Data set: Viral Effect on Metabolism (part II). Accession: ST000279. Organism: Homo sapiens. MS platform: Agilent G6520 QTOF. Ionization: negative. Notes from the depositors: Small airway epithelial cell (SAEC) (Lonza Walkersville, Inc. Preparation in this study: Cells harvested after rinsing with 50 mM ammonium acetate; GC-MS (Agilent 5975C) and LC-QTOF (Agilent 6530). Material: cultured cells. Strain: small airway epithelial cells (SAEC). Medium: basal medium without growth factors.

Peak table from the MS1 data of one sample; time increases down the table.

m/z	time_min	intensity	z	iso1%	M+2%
435.123	10.54	2.5e3	-	-	-
389.117	10.54	2.2e3	-	-	-
881.024	10.54	1.4e3	-	-	-
780.028	10.54	1.2e3	-	-	-
648.102	10.56	2.5e3	1	59	-
670.176	10.56	2.1e3	-	-	-
687.102	10.56	2.0e3	-	-	-
991.163	10.56	1.9e3	-	-	-
929.163	10.56	1.8e3	-	-	-
1168.275	10.56	1.0e3	-	-	-
591.253	10.56	1.0e3	-	-	-
300.068	10.57	3.1e3	-	-	-
1013.145	10.57	2.2e3	-	-	-
367.037	10.57	1.9e3	-	-	-
691.383	10.57	1.6e3	-	-	-
703.382	10.57	1.3e3	-	-	-
692.159	10.57	1.0e3	-	-	-
411.056	10.59	3.5e3	-	-	-
359.033	10.59	2.5e3	-	-	-
641.090	10.59	1.9e3	-	-	-
143.021	10.59	1.6e3	-	-	-
674.358	10.59	1.5e3	-	-	-
1035.123	10.59	1.4e3	-	-	-
365.263	10.59	1.4e3	-	-	-
145.059	10.59	1.2e3	-	-	-
733.407	10.59	1.1e3	-	-	-
432.080	10.61	3.2e3	-	-	-
529.041	10.61	2.5e3	-	-	-
837.476	10.61	2.2e3	-	-	-
313.080	10.61	1.8e3	-	-	-
718.394	10.61	1.6e3	-	-	-
130.044	10.61	1.3e3	-	-	-
866.459	10.61	1.3e3	1	86	-
382.070	10.61	1.3e3	-	-	-
716.393	10.61	1.3e3	-	-	-
463.065	10.61	1.2e3	-	-	-
562.250	10.61	1.2e3	-	-	-
730.389	10.61	1.2e3	-	-	-
794.058	10.61	1.1e3	-	-	-
518.185	10.62	2.5e3	-	-	-
704.371	10.62	2.4e3	-	-	-
731.409	10.62	2.2e3	-	-	-
865.468	10.62	2.1e3	-	-	-
241.217	10.62	1.7e3	-	-	-
516.061	10.62	1.5e3	-	-	-
646.354	10.62	1.2e3	-	-	-
732.087	10.62	1.2e3	-	-	-
569.028	10.62	1.0e3	-	-	-
648.344	10.62	1.0e3	-	-	-
863.491	10.64	3.0e3	1	58	-
419.050	10.64	2.8e3	-	-	-
590.253	10.64	2.4e3	-	-	-
688.371	10.64	2.2e3	-	-	-
690.392	10.64	2.0e3	-	-	-
745.420	10.64	1.4e3	-	-	-
683.073	10.64	1.2e3	-	-	-
729.396	10.64	1.1e3	-	-	-
670.360	10.64	1.0e3	-	-	-
548.215	10.64	1.0e3	-	-	-
487.026	10.66	2.8e3	-	-	-
793.057	10.66	2.4e3	-	-	-
315.042	10.66	1.8e3	-	-	-
715.417	10.66	1.4e3	-	-	-
769.042	10.66	1.2e3	-	-	-
480.965	10.66	1.0e3	-	-	-
943.013	10.66	9.8e2	-	-	-
451.161	10.67	3.0e3	1	27	-
357.035	10.67	2.2e3	-	-	-
717.399	10.67	2.1e3	-	-	-
705.387	10.67	2.0e3	1	49	-
676.358	10.67	1.6e3	1	46	-
719.399	10.67	1.6e3	-	-	-
255.105	10.67	1.6e3	-	-	-
859.030	10.67	1.5e3	-	-	-
672.373	10.67	1.5e3	-	-	-
732.413	10.67	1.4e3	-	-	-
145.062	10.67	1.3e3	-	-	-
525.009	10.67	1.2e3	-	-	-
676.923	10.67	1.1e3	-	-	-
472.998	10.67	1.0e3	-	-	-
689.398	10.69	3.6e3	-	-	-
553.004	10.69	2.2e3	-	-	-
301.061	10.69	1.9e3	-	-	-
682.930	10.71	1.9e3	-	-	-
462.999	10.71	1.7e3	-	-	-
633.300	10.71	1.5e3	-	-	-
647.346	10.71	1.4e3	-	-	-
478.176	10.71	1.3e3	-	-	-
746.423	10.71	1.0e3	-	-	-
547.211	10.72	3.3e3	-	-	-
232.021	10.72	2.3e3	-	-	-
660.949	10.72	2.0e3	-	-	-
421.005	10.72	2.0e3	-	-	-
526.967	10.72	1.8e3	-	-	-
406.032	10.72	1.6e3	-	-	-
286.102	10.72	1.2e3	-	-	-
578.026	10.72	1.2e3	-	-	-
592.964	10.72	1.1e3	-	-	-
527.146	10.74	2.2e3	-	-	-
263.011	10.74	2.1e3	-	-	-
